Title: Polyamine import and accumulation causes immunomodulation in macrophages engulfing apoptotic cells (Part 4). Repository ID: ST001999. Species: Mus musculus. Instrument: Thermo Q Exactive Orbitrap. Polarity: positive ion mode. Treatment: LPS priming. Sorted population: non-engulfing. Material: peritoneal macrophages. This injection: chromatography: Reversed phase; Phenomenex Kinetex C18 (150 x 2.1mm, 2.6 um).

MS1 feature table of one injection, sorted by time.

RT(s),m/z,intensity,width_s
104,112.518,2.1e5,8
104,227.175,2.0e5,2
104,89.060,2.0e5,65
104,143.107,1.3e5,12
104,116.018,1.3e5,13
104,73.066,9.1e4,4
104,137.107,8.8e4,3
104,155.070,8.4e4,62
104,178.949,8.4e4,9
104,108.056,8.0e4,62
104,92.504,6.5e4,3
104,648.342,1.3e6,1
104,90.507,1.2e6,4
104,778.009,1.2e6,1
104,778.210,1.2e6,1
104,777.809,1.1e6,1
104,432.279,8.3e5,1
104,778.610,4.8e5,1
104,777.609,3.9e5,1
104,555.865,2.8e5,1
104,156.102,2.8e5,2
104,645.672,2.0e5,1
104,808.404,1.8e5,1
104,111.016,1.6e5,4
104,167.106,1.5e5,14
104,125.060,1.2e5,15
104,223.117,9.5e4,1
104,197.128,7.2e4,2
104,124.076,6.8e4,5
104,117.091,6.7e4,2
104,476.306,4.0e5,1
104,141.091,1.7e5,75
104,160.133,1.7e5,1
104,520.332,1.6e5,1
104,188.093,8.1e4,2
105,564.358,1.0e5,1
105,99.081,9.9e4,12
105,80.949,2.4e5,3
105,95.086,1.0e5,12
105,118.032,8.6e4,10
106,158.117,3.9e5,2
106,188.128,1.5e6,2
106,210.110,6.8e5,2
106,142.123,4.4e5,2
106,239.125,2.8e5,2
106,215.125,2.2e5,2
106,149.023,2.0e5,4
106,193.143,1.6e5,2
106,152.107,8.1e4,2
106,107.086,6.9e4,2
106,233.185,7.1e5,2
106,123.081,6.9e5,3
106,215.978,4.4e5,2
106,385.219,2.7e5,2
106,153.091,2.6e5,9
106,217.143,2.5e5,2
106,181.122,2.2e5,3
106,124.112,2.0e5,2
106,183.101,2.0e5,4
106,199.132,1.7e5,4
106,238.201,1.6e5,1
106,262.201,1.6e5,2
106,97.065,1.5e5,9
106,176.143,1.3e5,4
106,177.087,1.1e5,8
106,122.097,1.0e5,10
106,149.117,9.9e4,2
106,135.080,7.3e4,4
107,122.060,1.5e5,72
107,119.014,1.2e5,11
107,195.099,9.0e4,4
107,345.226,2.1e5,2
107,408.294,1.2e5,1
107,91.009,1.1e5,6
107,211.144,9.0e4,2
107,104.035,8.2e4,3
107,363.236,5.4e5,3
107,160.983,2.8e5,11
107,116.524,2.6e5,6
107,125.530,2.5e5,9
107,133.033,2.2e5,2
107,208.039,2.2e5,12
107,380.263,1.9e5,2
107,185.989,1.8e5,8
107,245.138,1.6e5,2
107,143.981,1.5e5,8
107,292.211,1.3e5,5
107,227.127,1.2e5,7
107,98.961,1.2e5,8
107,246.169,1.2e5,5
107,73.066,1.1e5,3
107,232.154,1.0e5,3
107,168.998,9.5e4,7
107,138.055,9.4e4,9
107,159.986,9.1e4,6
107,304.211,9.0e4,6
107,306.190,8.8e4,2
107,178.122,8.0e4,9
107,157.988,7.9e4,5
107,150.996,7.9e4,5
107,124.076,7.4e4,7
108,113.017,1.5e6,9
108,195.993,1.2e6,12
108,102.092,1.0e6,8
108,90.092,9.6e5,7
108,153.993,7.2e5,7
108,198.127,6.9e5,2
108,91.505,6.0e5,9
108,240.180,5.7e5,2
108,178.990,4.4e5,9
108,181.988,4.4e5,7
108,174.957,4.2e5,14
108,123.049,2.3e5,6
108,170.469,2.2e5,3
108,136.531,2.2e5,7
108,303.883,2.0e5,1
108,180.044,2.0e5,6
108,188.978,1.5e5,8
108,184.133,1.4e5,3
108,230.139,1.3e5,5
108,140.951,1.2e5,12
108,210.148,1.1e5,2
108,318.190,1.0e5,2
108,268.211,9.6e4,2
108,126.091,9.1e4,6
108,611.786,9.0e4,1
108,300.277,8.6e4,2
108,184.017,7.3e4,6
108,80.050,7.2e4,3
108,320.206,7.2e4,3
108,186.148,5.0e5,3
108,265.211,4.6e5,2
108,114.017,3.5e5,8
108,212.164,2.3e5,4
108,109.076,1.8e5,9
108,302.304,1.6e5,5
108,275.232,1.4e5,3
108,196.993,1.2e5,12
108,295.994,7.2e4,6
108,109.102,1.3e6,2
108,194.115,1.1e6,2
108,155.106,1.1e6,2
108,113.108,5.7e5,6
108,173.117,5.1e5,2
108,258.169,3.2e5,4
108,119.086,1.2e5,3
108,163.098,9.7e4,8
108,131.081,8.1e4,9
108,182.017,6.7e4,6
109,186.981,1.1e6,8
109,212.143,9.7e5,6
109,198.017,7.9e5,8
109,167.998,7.4e5,11
109,215.983,5.9e5,10
109,116.107,5.7e5,7
109,128.107,4.1e5,6
109,183.010,4.0e5,9
109,228.007,3.6e5,8
109,166.991,2.6e5,9
109,139.123,2.6e5,10
109,137.096,2.0e5,5
109,182.190,2.0e5,2
109,89.009,2.0e5,8
109,169.086,1.9e5,6
109,316.211,1.7e5,5
109,143.154,1.6e5,11
109,237.019,1.5e5,8
109,288.180,1.4e5,6
109,234.169,1.3e5,11
109,169.133,1.3e5,2
109,92.504,1.1e5,8
109,184.485,9.7e4,10
109,137.528,9.6e4,6
109,151.075,9.5e4,10
109,228.933,9.2e4,1
109,209.013,9.2e4,7
109,151.112,8.9e4,12
109,132.048,8.9e4,37
109,190.159,8.5e4,2
109,326.936,8.1e4,5
109,162.983,7.2e4,3
109,151.086,7.0e4,9
109,364.231,6.7e4,2
109,251.185,4.3e5,3
109,218.211,4.0e5,2
109,165.983,3.2e5,8
109,127.087,2.2e5,76
109,120.026,1.9e5,6
109,247.166,1.7e5,11
109,195.020,1.5e5,6
109,224.987,1.5e5,10
109,202.509,1.4e5,7
109,308.206,1.1e5,4
109,221.993,9.1e4,9
109,96.045,7.8e4,6
109,137.107,7.6e4,2
109,245.222,7.4e4,2
109,230.005,6.6e4,5
109,213.141,5.6e5,4
109,200.012,2.9e5,8
109,273.166,2.6e5,3
109,293.999,1.8e5,8
109,132.032,1.6e5,8
109,165.113,9.8e4,7
109,182.961,8.8e4,7
109,85.029,7.5e4,2
110,110.522,2.5e5,4
110,134.530,1.6e5,6
110,296.242,1.5e5,2
110,69.994,1.4e5,12
110,126.066,1.1e5,19
110,150.102,8.8e4,5
110,346.221,7.6e4,8
110,332.206,7.4e4,5
110,226.011,8.6e5,9
110,125.082,8.1e5,7
110,141.138,6.8e5,9
110,130.522,5.8e5,9
110,216.159,4.9e5,2
110,198.148,3.8e5,3
110,341.242,3.7e5,2
110,110.072,3.5e5,9
110,108.023,3.2e5,9
110,418.327,2.5e5,2
110,110.023,2.4e5,8
110,261.217,2.2e5,2
110,294.190,1.9e5,3
110,182.022,1.7e5,8
110,260.185,1.7e5,6
110,291.227,1.5e5,2
110,318.227,1.4e5,4
110,193.504,1.3e5,7
110,214.012,1.3e5,10
110,211.132,1.3e5,12
110,137.132,1.3e5,2
110,98.097,1.2e5,66
110,139.086,1.1e5,15
110,157.097,1.1e5,8
110,213.112,1.0e5,12
110,172.956,9.9e4,11
110,126.055,8.6e4,9
110,143.070,8.1e4,3
110,209.117,8.0e4,5
110,141.959,7.7e4,4
110,135.066,7.7e4,3
110,207.501,7.5e4,5
110,159.149,7.4e4,6
110,362.252,6.3e4,4
110,114.074,1.3e6,8
110,181.014,1.0e6,8
110,112.520,8.0e5,8
110,111.519,6.3e5,9
110,69.046,3.6e5,7
110,153.054,3.1e5,3
110,195.122,2.9e5,7
110,207.017,2.7e5,7
110,196.016,2.3e5,10
110,102.128,2.3e5,6
110,122.071,1.7e5,72
110,113.519,1.6e5,9
110,354.931,1.2e5,8
110,138.102,1.1e5,11
110,152.995,1.0e5,9
110,117.070,9.5e4,2
110,366.247,9.0e4,3
110,348.237,8.2e4,3
110,332.242,8.1e4,4
110,388.268,8.0e4,9
110,244.154,7.7e4,4
110,107.086,7.6e4,3
110,87.092,7.2e4,10
110,111.067,6.7e4,3
110,248.056,6.6e4,2
111,219.137,1.6e5,2
111,148.087,1.2e5,5
111,184.181,1.2e5,8
111,130.123,1.0e5,7
111,169.170,1.0e5,9
111,406.279,8.7e4,5
111,272.185,8.3e4,8
111,362.216,8.3e4,3
111,309.205,7.9e4,2
111,108.056,7.5e4,7
111,367.209,7.0e4,4
111,345.226,2.2e5,3
111,194.117,2.1e5,4
111,85.068,1.6e5,4
111,352.232,1.4e5,3
111,514.321,1.0e5,1
111,318.190,7.8e4,2
111,132.035,9.5e5,8
111,207.159,3.8e5,3
111,252.216,3.1e5,3
111,217.979,3.0e5,11
111,390.284,2.1e5,4
111,190.071,1.4e5,2
111,176.953,1.3e5,5
111,91.009,1.3e5,4
111,169.122,1.2e5,9
111,302.195,1.2e5,6
111,290.195,1.2e5,6
111,228.159,1.2e5,6
111,289.247,1.1e5,2
111,231.206,1.1e5,2
111,224.185,1.0e5,3
111,140.107,9.6e4,2
111,73.066,8.8e4,3
111,208.096,7.9e4,2
111,134.071,7.6e4,2
111,85.048,6.2e4,8
112,202.143,1.0e6,2
112,247.201,7.0e5,1
112,115.123,5.0e5,10
112,186.148,4.5e5,2
112,170.117,3.4e5,2
112,256.190,3.4e5,2
112,342.014,2.5e5,9
112,197.117,2.1e5,6
112,305.243,2.1e5,2
112,305.093,2.0e5,2
112,208.190,1.5e5,2
112,219.975,1.3e5,10
112,225.148,1.2e5,5
112,136.087,1.2e5,6
112,102.075,1.2e5,11
112,85.077,1.2e5,10
112,354.284,1.1e5,1
112,374.253,1.1e5,8
112,179.070,1.1e5,3
112,478.320,1.0e5,6
112,137.037,1.0e5,5
112,330.226,1.0e5,7
112,360.237,9.3e4,8
112,311.184,8.8e4,2
112,288.216,8.5e4,5
112,400.763,7.5e4,3
112,157.122,7.4e4,7
112,165.091,6.5e4,5
112,133.033,3.3e5,7
112,102.067,2.7e5,13
112,111.081,2.0e5,11
112,309.226,1.9e5,2
112,135.080,1.7e5,3
112,275.232,1.6e5,2
112,141.102,1.6e5,3
112,274.200,1.5e5,5
112,111.025,1.0e5,7
112,326.252,9.9e4,2
112,230.174,5.1e5,2
112,212.164,3.7e5,2
112,123.117,1.4e5,7
112,523.358,1.1e5,5
112,146.060,1.1e5,3
112,132.537,7.7e4,3
112,126.103,6.5e4,2
112,185.114,6.9e5,2
112,229.140,3.3e5,2
112,367.237,3.1e5,2
112,494.323,2.4e5,4
112,201.148,1.9e5,3
112,331.208,1.4e5,2
112,279.018,9.3e4,3
112,179.106,8.7e4,9
112,332.330,7.1e4,7
112,391.284,6.7e4,5
113,438.297,7.4e5,6
113,544.339,5.9e5,4
113,89.069,5.2e5,8
113,496.339,2.9e5,7
113,223.130,2.7e5,2
113,468.254,2.5e5,3
113,158.964,2.4e5,2
113,327.216,2.1e5,3
113,242.174,2.1e5,5
113,85.068,1.8e5,2
113,80.949,1.7e5,2
113,315.264,1.4e5,2
113,195.138,1.2e5,7
113,349.257,1.2e5,3
113,149.082,1.1e5,74
113,265.161,9.1e4,3
113,76.042,7.6e4,2
113,167.042,6.7e4,1
113,467.258,6.0e4,2
113,223.988,1.4e6,11
113,105.043,1.4e6,8
113,118.065,6.9e5,3
113,98.985,6.0e5,3
113,140.011,5.1e5,3
113,205.060,3.8e5,2
113,217.104,3.4e5,3
113,89.507,3.1e5,8
113,522.355,3.0e5,7
113,122.068,3.0e5,4
113,149.060,1.3e5,2
113,233.078,1.2e5,2
113,274.273,1.1e5,8
113,111.017,1.0e5,2
113,171.138,8.8e4,4
113,269.174,8.5e4,6
